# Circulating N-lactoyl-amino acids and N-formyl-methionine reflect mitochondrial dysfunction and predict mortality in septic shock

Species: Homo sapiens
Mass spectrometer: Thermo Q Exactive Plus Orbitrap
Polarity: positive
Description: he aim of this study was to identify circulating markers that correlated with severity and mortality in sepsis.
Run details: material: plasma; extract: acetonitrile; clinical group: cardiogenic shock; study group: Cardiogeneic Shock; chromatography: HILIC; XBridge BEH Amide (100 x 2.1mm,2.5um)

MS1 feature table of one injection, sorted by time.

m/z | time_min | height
337.143 | 6.85 | 1.3e5
298.052 | 6.85 | 9.9e4
758.569 | 6.85 | 7.9e4
981.172 | 6.85 | 6.5e4
351.158 | 6.85 | 5.2e4
782.569 | 6.85 | 4.8e4
277.103 | 6.85 | 3.7e4
177.087 | 6.87 | 6.5e5
323.181 | 6.87 | 5.6e5
473.149 | 6.87 | 3.0e5
132.077 | 6.87 | 2.7e5
451.203 | 6.87 | 2.4e5
667.099 | 6.87 | 2.2e5
329.201 | 6.87 | 2.1e5
124.087 | 6.87 | 1.7e5
403.084 | 6.87 | 1.6e5
351.187 | 6.87 | 1.6e5
451.167 | 6.87 | 1.5e5
93.065 | 6.87 | 1.4e5
132.085 | 6.87 | 1.3e5
120.066 | 6.87 | 1.2e5
148.060 | 6.87 | 1.1e5
651.134 | 6.87 | 1.1e5
161.038 | 6.87 | 1.0e5
689.081 | 6.87 | 1.0e5
145.061 | 6.87 | 1.0e5
73.076 | 6.87 | 9.5e4
357.207 | 6.87 | 9.2e4
171.076 | 6.87 | 8.5e4
71.060 | 6.87 | 8.5e4
346.020 | 6.87 | 8.3e4
117.066 | 6.87 | 8.1e4
256.300 | 6.87 | 7.9e4
457.009 | 6.87 | 7.4e4
229.118 | 6.87 | 6.9e4
409.104 | 6.87 | 5.9e4
711.063 | 6.87 | 5.6e4
146.118 | 6.87 | 5.4e4
425.065 | 6.87 | 5.2e4
227.064 | 6.87 | 5.2e4
173.092 | 6.87 | 5.1e4
385.073 | 6.87 | 5.0e4
197.053 | 6.87 | 4.8e4
204.123 | 6.87 | 4.7e4
76.076 | 6.87 | 4.6e4
318.129 | 6.87 | 4.2e4
370.999 | 6.87 | 4.0e4
108.056 | 6.87 | 3.9e4
116.082 | 6.87 | 3.2e4
359.043 | 6.89 | 3.8e5
257.074 | 6.89 | 3.3e5
317.056 | 6.89 | 3.1e5
176.103 | 6.89 | 2.6e5
171.096 | 6.89 | 2.1e5
351.213 | 6.89 | 1.4e5
353.036 | 6.89 | 1.3e5
396.989 | 6.89 | 1.3e5
434.217 | 6.89 | 1.3e5
85.040 | 6.89 | 1.2e5
211.069 | 6.89 | 1.1e5
390.982 | 6.89 | 7.6e4
146.081 | 6.89 | 6.3e4
357.233 | 6.89 | 6.2e4
478.992 | 6.89 | 5.9e4
198.037 | 6.89 | 5.7e4
237.036 | 6.89 | 5.0e4
174.087 | 6.89 | 4.9e4
224.095 | 6.89 | 4.7e4
204.098 | 6.89 | 4.6e4
501.198 | 6.89 | 3.7e4
273.049 | 6.89 | 3.6e4
192.106 | 6.89 | 3.2e4
342.188 | 6.91 | 2.8e5
450.158 | 6.91 | 7.2e4
394.145 | 6.91 | 7.1e4
419.177 | 6.91 | 6.5e4
304.039 | 6.91 | 5.5e4
673.116 | 6.91 | 4.7e4
158.081 | 6.91 | 4.7e4
441.145 | 6.91 | 4.6e4
173.140 | 6.91 | 3.8e4
129.102 | 6.93 | 7.4e5
300.167 | 6.93 | 1.1e5
217.129 | 6.93 | 6.4e4
511.163 | 6.93 | 5.5e4
320.013 | 6.93 | 3.7e4
85.028 | 6.93 | 3.4e4
277.139 | 6.95 | 6.9e4
522.202 | 6.95 | 3.9e4
260.074 | 6.95 | 3.2e4
331.147 | 6.98 | 6.8e5
347.121 | 6.98 | 3.8e5
114.066 | 6.98 | 3.4e5
317.132 | 6.98 | 2.3e5
353.141 | 6.98 | 1.8e5
381.025 | 6.98 | 1.8e5
135.096 | 6.98 | 1.6e5
333.106 | 6.98 | 1.5e5
232.140 | 6.98 | 9.9e4
323.152 | 6.98 | 9.8e4
